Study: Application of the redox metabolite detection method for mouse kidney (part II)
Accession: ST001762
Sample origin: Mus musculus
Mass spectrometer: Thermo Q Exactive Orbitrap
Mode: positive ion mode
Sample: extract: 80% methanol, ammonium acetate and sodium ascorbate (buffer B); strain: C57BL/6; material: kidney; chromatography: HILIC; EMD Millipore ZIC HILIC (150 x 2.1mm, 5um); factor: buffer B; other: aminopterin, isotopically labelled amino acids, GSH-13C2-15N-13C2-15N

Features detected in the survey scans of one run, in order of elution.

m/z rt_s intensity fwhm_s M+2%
470.144 583 1.7e5 16 -
401.063 583 1.6e5 9 -
427.151 583 1.5e5 13 -
216.052 583 1.4e5 10 -
250.051 583 1.4e5 12 -
161.128 583 1.2e5 9 -
131.047 583 1.0e5 9 -
245.006 583 8.2e4 24 -
213.160 583 7.8e4 28 -
118.065 584 3.1e5 18 -
475.083 584 3.0e5 9 -
320.036 584 2.1e5 13 -
222.079 584 2.0e5 13 -
294.040 584 1.7e5 15 -
125.071 584 1.6e5 168 -
249.108 584 1.3e5 13 -
204.018 584 1.2e5 9 -
217.061 584 1.1e5 13 -
85.048 584 1.1e5 15 -
385.086 584 1.1e5 9 -
409.154 584 1.0e5 9 -
497.064 584 9.5e4 9 -
74.098 584 9.2e4 12 -
118.095 584 9.2e4 15 -
169.122 584 8.0e4 43 -
888.982 584 7.5e4 16 -
148.067 586 5.3e5 15 -
329.149 586 4.9e5 15 -
353.108 586 3.7e5 10 -
513.139 586 2.1e5 10 -
262.103 586 1.7e5 10 -
346.197 586 1.4e5 19 -
491.157 586 1.4e5 16 -
668.155 586 1.3e5 9 -
242.059 586 1.3e5 13 -
184.047 586 1.2e5 7 -
136.105 586 9.2e4 43 -
236.113 586 8.6e4 22 -
461.087 586 8.6e4 7 -
371.316 586 8.1e4 13 -
392.288 586 7.2e4 26 -
180.062 586 5.5e4 15 -
298.096 587 5.5e5 19 -
184.005 587 4.0e5 10 -
443.093 587 3.7e5 9 -
184.059 587 3.1e5 13 -
395.161 587 2.8e5 16 -
88.076 587 2.5e5 49 -
423.075 587 2.5e5 10 -
232.986 587 1.9e5 16 -
116.107 587 1.9e5 31 -
407.115 587 1.6e5 9 -
130.061 587 1.5e5 22 -
488.395 587 1.5e5 173 -
441.176 587 1.5e5 13 -
405.021 587 1.0e5 7 -
163.079 587 9.7e4 13 -
775.134 587 9.2e4 7 -
371.070 587 9.2e4 9 -
113.060 587 7.7e4 28 -
287.221 587 6.4e4 13 -
230.991 589 5.2e5 16 -
412.113 589 4.7e5 10 -
119.058 589 4.4e5 19 -
263.049 589 3.9e5 13 -
531.137 589 3.9e5 15 -
111.092 589 3.4e5 57 -
178.009 589 2.5e5 21 -
284.032 589 2.3e5 13 -
156.042 589 1.6e5 13 -
432.040 589 1.3e5 6 -
115.123 589 1.3e5 43 -
139.018 589 1.2e5 34 -
90.091 589 8.8e4 49 -
117.102 589 6.8e4 15 -
91.769 589 5.6e4 13 -
264.047 590 4.1e5 20 -
144.065 590 3.2e5 15 -
285.119 590 2.6e5 16 -
361.075 590 2.6e5 13 -
339.108 590 2.5e5 10 -
198.085 590 2.4e5 20 -
389.121 590 2.3e5 9 -
323.002 590 1.9e5 9 -
582.211 590 1.8e5 7 -
118.055 590 9.8e4 19 -
71.073 590 8.7e4 12 -
214.059 590 8.1e4 16 -
184.416 590 7.6e4 9 -
73.065 590 7.6e4 21 -
145.975 590 7.4e4 10 -
115.075 590 6.4e4 41 -
582.061 592 2.0e5 13 -
400.051 592 1.9e5 10 -
417.187 592 1.6e5 16 -
252.108 592 1.2e5 18 -
196.133 592 1.1e5 26 -
80.973 592 9.4e4 13 -
215.157 592 9.2e4 23 -
184.346 592 7.3e4 10 -
123.117 592 6.5e4 7 -
120.089 592 6.5e4 41 -
389.239 593 5.0e5 12 -
184.008 593 4.5e5 6 -
340.028 593 3.7e5 21 -
187.001 593 3.2e5 16 -
250.093 593 2.7e5 23 -
74.024 593 2.6e5 18 -
264.055 593 2.2e5 17 -
139.055 593 2.1e5 15 -
410.059 593 2.1e5 12 -
184.091 593 2.1e5 7 -
86.096 593 1.9e5 15 -
188.997 593 1.3e5 15 -
305.029 593 1.3e5 10 -
442.206 593 1.3e5 9 -
104.107 593 1.3e5 15 -
339.092 593 1.3e5 12 -
192.032 593 1.2e5 13 -
113.071 593 1.1e5 13 -
172.170 593 1.1e5 233 -
355.058 593 1.1e5 6 -
643.092 593 1.0e5 9 -
213.017 593 1.0e5 26 -
214.083 593 9.8e4 13 -
140.126 593 7.3e4 18 -
735.572 593 6.7e4 17 -
292.114 595 3.1e5 15 -
611.103 595 1.8e5 11 -
345.106 595 1.3e5 13 -
399.251 595 9.0e4 9 -
304.175 595 7.5e4 17 -
384.036 595 6.7e4 7 -
399.347 595 5.1e4 7 -
130.159 596 3.6e5 156 -
271.103 596 3.0e5 18 -
499.240 596 1.6e5 13 -
157.134 596 1.4e5 85 -
314.095 596 1.2e5 10 -
436.074 596 1.0e5 7 -
364.073 596 9.0e4 6 -
436.342 596 8.4e4 106 -
329.182 596 6.5e4 11 -
402.014 596 6.3e4 7 -
268.191 596 5.1e4 15 -
345.035 598 2.0e5 10 -
388.998 598 1.8e5 10 -
190.047 598 1.8e5 16 -
367.016 598 1.7e5 10 -
272.980 598 1.2e5 13 -
243.109 598 8.6e4 11 -
368.425 598 8.4e4 52 -
350.022 598 7.9e4 7 -
70.065 598 7.0e4 12 -
342.141 598 6.3e4 8 -
164.074 598 6.2e4 6 -
131.118 598 5.7e4 9 -
399.235 598 5.6e4 12 -
333.140 599 5.2e5 13 -
218.150 599 5.0e5 20 -
113.107 599 4.7e5 79 -
182.165 599 3.6e5 88 -
216.985 599 2.8e5 18 -
328.125 599 1.9e5 16 -
250.999 599 1.9e5 14 -
622.035 599 1.8e5 10 -
355.074 599 1.4e5 20 -
362.165 599 1.4e5 29 -
287.135 599 1.3e5 19 -
296.160 599 1.3e5 11 -
358.123 599 1.2e5 17 -
315.130 599 1.2e5 11 -
183.087 599 1.2e5 26 -
218.079 599 1.2e5 10 -
116.071 599 1.2e5 34 -
497.116 599 1.1e5 11 -
209.153 599 1.1e5 32 -
306.129 599 9.0e4 10 -
302.063 599 8.7e4 18 -
120.056 599 6.6e4 11 -
371.316 599 5.2e4 10 -
155.118 599 5.0e4 8 -
210.196 601 4.0e5 70 -
468.017 601 2.7e5 16 -
275.160 601 2.2e5 16 -
310.113 601 2.0e5 12 -
516.426 601 2.0e5 190 -
450.006 601 1.7e5 15 -
336.140 601 1.3e5 12 -
253.008 601 1.3e5 12 -
491.033 601 1.3e5 15 -
458.081 601 1.3e5 12 -
544.458 601 1.2e5 88 -
855.067 601 1.0e5 7 -
506.014 601 1.0e5 12 -
482.198 601 9.9e4 9 -
272.124 601 9.7e4 11 -
519.039 601 9.5e4 11 -
302.182 601 8.6e4 13 -
464.374 601 8.3e4 51 -
497.057 601 8.0e4 8 -
214.180 601 7.7e4 431 -
448.363 601 7.3e4 8 -
169.134 601 6.8e4 16 -
145.061 601 5.9e4 9 -
353.171 601 5.6e4 10 -
141.139 601 5.5e4 24 -
128.071 601 5.0e4 12 -
164.055 603 3.1e5 15 -
472.002 603 1.7e5 15 -
339.070 603 1.4e5 15 -
297.034 603 1.1e5 13 -
504.180 603 1.0e5 15 -
703.575 603 4.5e4 10 -
263.053 605 5.4e5 28 -
190.107 605 4.2e5 179 -
249.063 605 3.4e5 15 -
246.156 605 3.1e5 20 -
281.149 605 3.1e5 15 -
360.150 605 2.5e5 19 -
284.197 605 2.1e5 86 -
138.055 605 1.7e5 17 -
216.098 605 1.6e5 14 -
97.029 605 1.3e5 15 -
337.079 605 1.2e5 15 -
422.036 605 1.0e5 15 -
342.070 605 9.8e4 11 -
388.182 605 9.0e4 15 -
390.197 605 7.7e4 26 -
350.156 605 7.4e4 10 -
457.169 605 7.4e4 12 -
381.079 605 7.1e4 31 -
246.145 605 6.5e4 9 -
226.159 605 4.1e4 11 -
347.025 607 5.1e5 15 -
270.100 607 4.5e5 13 -
315.059 607 4.3e5 13 -
146.980 607 3.7e5 204 -
348.213 607 3.1e5 15 -
288.155 607 2.4e5 11 -
337.041 607 1.9e5 11 -
184.181 607 1.9e5 67 -
322.066 607 1.9e5 13 -
202.107 607 1.7e5 15 -
314.075 607 1.5e5 11 -
369.007 607 1.4e5 15 -
285.034 607 1.2e5 13 -
407.269 607 1.2e5 32 -
405.009 607 1.2e5 13 -
188.054 607 1.0e5 17 -
345.141 607 9.5e4 18 -
238.092 607 8.8e4 15 -
115.964 607 8.3e4 36 -
286.176 607 7.6e4 13 -
625.115 607 7.5e4 15 -
319.161 607 7.1e4 13 -
142.050 607 7.1e4 9 -
277.116 607 6.5e4 9 -
260.124 607 6.3e4 15 -
162.998 607 6.1e4 9 -
184.980 607 6.1e4 9 -
121.966 607 5.3e4 15 -
183.149 607 5.2e4 23 -
298.101 609 5.5e5 13 -
357.123 609 4.3e5 20 -
511.097 609 3.7e5 13 -
245.061 609 2.7e5 13 -
227.064 609 2.3e5 13 -
112.050 609 1.0e5 13 -
336.008 609 8.2e4 15 -
332.138 609 6.3e4 13 -
114.066 609 5.2e4 22 -
192.987 609 4.9e4 11 -
360.061 609 4.8e4 9 -
155.118 609 4.2e4 17 -
341.107 612 4.7e5 15 -
320.034 612 3.6e5 15 -
527.159 612 2.7e5 26 -
652.054 612 2.5e5 15 -
353.112 612 1.6e5 15 -
171.005 612 1.2e5 13 -
428.177 612 1.2e5 17 -
615.155 612 1.1e5 13 -
324.059 612 8.7e4 13 -
442.145 612 8.7e4 11 -
357.081 612 8.4e4 9 -
330.202 612 6.9e4 13 -
292.082 612 6.0e4 11 -
243.038 612 6.0e4 9 -
333.202 612 5.9e4 9 -
248.160 612 5.5e4 13 -
227.114 612 5.2e4 9 -
533.080 612 4.9e4 9 -
342.214 612 4.5e4 9 -
322.295 612 3.9e4 13 -
319.125 614 5.2e5 15 -
365.105 614 4.1e5 30 -
450.158 614 4.0e5 15 -
214.969 614 1.5e5 15 -
282.118 614 1.2e5 17 -
217.191 614 1.0e5 26 -
383.095 614 1.0e5 17 -
260.053 614 8.1e4 13 -
318.129 614 6.1e4 26 -
271.129 614 6.0e4 9 -
358.209 614 5.7e4 24 -
371.229 614 5.2e4 9 -
203.223 614 4.3e4 15 -
234.077 616 4.1e5 24 -
255.064 616 4.0e5 13 -
244.093 616 3.1e5 20 -
250.051 616 2.2e5 20 -
191.066 616 1.9e5 17 -
303.166 616 1.4e5 20 -
89.107 616 1.3e5 31 -
451.240 616 1.3e5 15 -
277.046 616 9.4e4 11 -
304.100 616 8.7e4 13 -
141.051 616 7.1e4 50 -
301.150 616 4.5e4 11 -
371.316 616 3.7e4 11 -
175.083 618 2.4e5 20 -
231.097 618 1.9e5 17 -
245.074 618 1.7e5 13 -
213.048 618 1.3e5 17 -
205.068 618 1.2e5 31 -
202.922 618 8.9e4 13 -
324.192 618 7.3e4 11 -
180.087 618 6.5e4 24 -
300.167 618 5.8e4 20 -
140.126 618 5.8e4 17 -
267.134 618 5.6e4 15 -
100.024 618 4.9e4 24 -
366.109 618 4.8e4 22 -
153.127 618 4.2e4 15 -
664.172 618 4.2e4 11 -
186.944 618 4.1e4 9 -
106.086 618 3.9e4 9 -
126.103 620 4.4e5 24 -
300.192 620 3.2e5 15 -
128.953 620 3.2e5 17 -
241.118 620 1.4e5 15 -
162.929 620 9.8e4 20 -
439.142 620 9.6e4 15 -
206.113 620 7.9e4 17 -
144.927 620 7.3e4 15 -
96.957 620 5.1e4 13 -
393.018 622 3.1e5 13 -
239.149 622 8.2e4 22 -
231.026 622 7.3e4 13 -
697.102 622 6.9e4 9 -
449.014 622 6.3e4 9 -
130.086 622 5.1e4 11 -
203.053 622 5.1e4 11 -
250.188 622 4.7e4 37 -
274.990 622 3.7e4 11 -
263.013 625 3.6e5 15 -
290.084 625 1.9e5 15 -
275.171 625 1.8e5 15 -
233.042 625 1.0e5 11 -
387.011 625 8.5e4 13 -
261.121 625 8.4e4 22 -
427.032 625 8.2e4 11 -
278.987 625 7.1e4 13 -
222.982 625 7.1e4 13 -
150.998 625 6.1e4 9 -
271.140 625 5.5e4 17 -
317.149 625 5.3e4 24 -
169.134 625 5.0e4 52 -
353.121 625 5.0e4 9 -
73.065 625 4.3e4 41 -
285.155 627 4.8e5 17 -
490.074 627 4.2e5 11 -
283.140 627 4.2e5 13 -
233.149 627 2.9e5 17 -
309.165 627 2.7e5 11 -
262.151 627 2.5e5 11 -
512.056 627 2.2e5 11 -
436.143 627 1.7e5 9 -
293.084 627 1.3e5 11 -
337.160 627 1.3e5 13 -
253.008 627 1.2e5 20 -
249.045 627 1.2e5 15 -
257.124 627 1.0e5 9 -
298.176 627 9.6e4 15 -
204.134 627 9.4e4 9 -
287.135 627 9.3e4 13 -
176.164 627 8.3e4 22 -
245.038 627 7.5e4 13 -
306.061 627 5.1e4 9 -
268.190 627 4.7e4 46 -
332.005 627 4.6e4 13 -
332.145 627 4.3e4 9 -
225.196 627 4.2e4 13 -
232.140 629 5.3e5 13 -
277.139 629 4.3e5 11 -
348.142 629 4.2e5 15 -
284.121 629 3.9e5 13 -
185.990 629 3.6e5 15 -
383.105 629 3.4e5 11 -
